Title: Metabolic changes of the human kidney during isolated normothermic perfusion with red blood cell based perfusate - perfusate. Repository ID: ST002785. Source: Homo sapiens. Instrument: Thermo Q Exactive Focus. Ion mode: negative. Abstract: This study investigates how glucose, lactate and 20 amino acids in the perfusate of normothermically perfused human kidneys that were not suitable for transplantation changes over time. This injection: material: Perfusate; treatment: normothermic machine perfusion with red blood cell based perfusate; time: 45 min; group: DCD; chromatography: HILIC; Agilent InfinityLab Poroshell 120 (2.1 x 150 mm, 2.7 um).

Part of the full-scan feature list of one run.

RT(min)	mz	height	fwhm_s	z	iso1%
11.20	159.114	5.9e4	15	-	-
11.20	165.510	3.7e4	6	-	-
11.20	946.145	3.5e4	10	-	-
11.21	203.104	4.8e4	13	-	-
11.21	212.006	4.7e4	12	-	-
11.21	187.072	4.7e4	14	-	-
11.21	140.986	4.3e4	4	-	-
11.21	229.002	3.4e4	31	-	-
11.21	508.086	3.4e4	7	-	-
11.21	144.030	3.2e4	26	-	-
11.21	164.510	1.3e5	10	-	-
11.21	135.030	7.6e4	7	-	-
11.21	114.934	4.1e4	17	-	-
11.22	163.025	2.3e5	31	-	-
11.22	217.003	1.9e5	15	-	-
11.22	131.035	1.9e5	12	-	-
11.22	494.049	1.7e5	6	2	44
11.22	247.094	1.5e5	15	-	-
11.22	343.066	1.5e5	12	-	-
11.22	165.010	1.4e5	11	-	-
11.22	111.000	5.5e4	181	-	-
11.22	169.976	5.3e4	10	-	-
11.22	244.001	5.0e4	7	-	-
11.22	98.967	5.0e4	12	-	-
11.22	92.975	4.7e4	14	-	-
11.22	77.298	4.1e4	10	-	-
11.22	160.935	3.7e4	16	-	-
11.23	721.067	1.5e5	7	1	28
11.23	273.073	1.2e5	15	-	-
11.23	472.573	1.2e5	8	2	40
11.23	425.017	8.9e4	10	-	-
11.23	337.019	8.1e4	11	-	-
11.23	294.092	7.3e4	13	-	-
11.23	504.994	6.4e4	10	-	-
11.23	136.991	5.2e4	47	-	-
11.23	366.985	5.0e4	8	-	-
11.23	393.044	4.9e4	12	-	-
11.23	369.060	4.5e4	8	-	-
11.23	377.025	4.4e4	6	-	-
11.23	411.033	4.0e4	10	-	-
11.23	340.021	5.6e4	4	-	-
11.23	165.515	4.4e4	9	-	-
11.25	130.948	1.3e5	17	-	-
11.25	88.040	1.1e5	3	-	-
11.25	166.015	4.4e4	22	-	-
11.25	389.014	3.3e4	5	-	-
11.26	618.114	7.0e4	8	-	-
11.26	140.986	4.3e4	3	-	-
11.26	421.042	2.3e5	16	-	-
11.26	581.115	3.6e4	7	-	-
11.27	386.039	3.9e4	9	-	-
11.27	146.054	3.8e4	11	-	-
11.27	174.992	3.8e4	12	-	-
11.27	157.087	6.7e4	28	-	-
11.28	122.033	3.3e4	4	-	-
11.28	423.039	7.3e4	17	-	-
11.30	156.005	1.1e5	193	-	-
11.30	159.078	6.9e4	13	-	-
11.30	122.033	4.0e4	5	-	-
11.30	833.195	5.8e4	11	1	33
11.30	125.900	3.2e4	20	-	-
11.31	88.040	9.2e4	24	-	-
11.32	580.163	3.8e4	10	-	-
11.33	140.917	1.0e5	15	-	-
11.33	187.025	4.5e4	11	-	-
11.34	171.006	2.1e5	14	-	-
11.34	646.186	3.9e4	12	-	-
11.35	126.056	6.0e4	13	-	-
11.35	175.036	4.5e4	12	-	-
11.35	142.979	4.5e4	15	-	-
11.35	140.986	4.1e4	4	-	-
11.35	122.907	7.7e4	16	-	-
11.35	388.999	6.9e4	10	-	-
11.35	229.012	5.5e4	13	-	-
11.36	125.900	3.4e4	7	-	-
11.36	463.979	1.6e5	12	-	-
11.36	310.054	3.3e4	9	-	-
11.37	461.981	1.7e5	11	-	-
11.37	418.031	1.2e5	11	-	-
11.37	862.271	5.1e4	9	-	-
11.37	417.099	4.2e4	9	-	-
11.37	420.028	3.7e4	12	-	-
11.37	615.175	3.6e4	16	-	-
11.37	226.072	3.6e4	13	-	-
11.37	198.077	3.3e4	11	-	-
11.38	154.062	2.4e5	26	-	-
11.38	645.186	8.3e4	10	-	-
11.38	792.242	3.6e4	5	-	-
11.38	566.158	6.7e4	7	1	28
11.38	245.015	4.5e4	24	-	-
11.39	416.598	1.1e5	12	-	-
11.39	549.167	8.5e4	12	1	25
11.39	122.025	4.1e4	42	-	-
11.39	95.980	7.8e4	30	-	-
11.39	555.154	6.5e4	25	-	-
11.39	1007.321	4.5e4	7	1	53
11.39	76.970	4.3e4	26	-	-
11.39	270.003	3.7e4	19	-	-
11.40	861.268	1.5e5	9	-	-
11.40	790.244	1.3e5	10	1	43
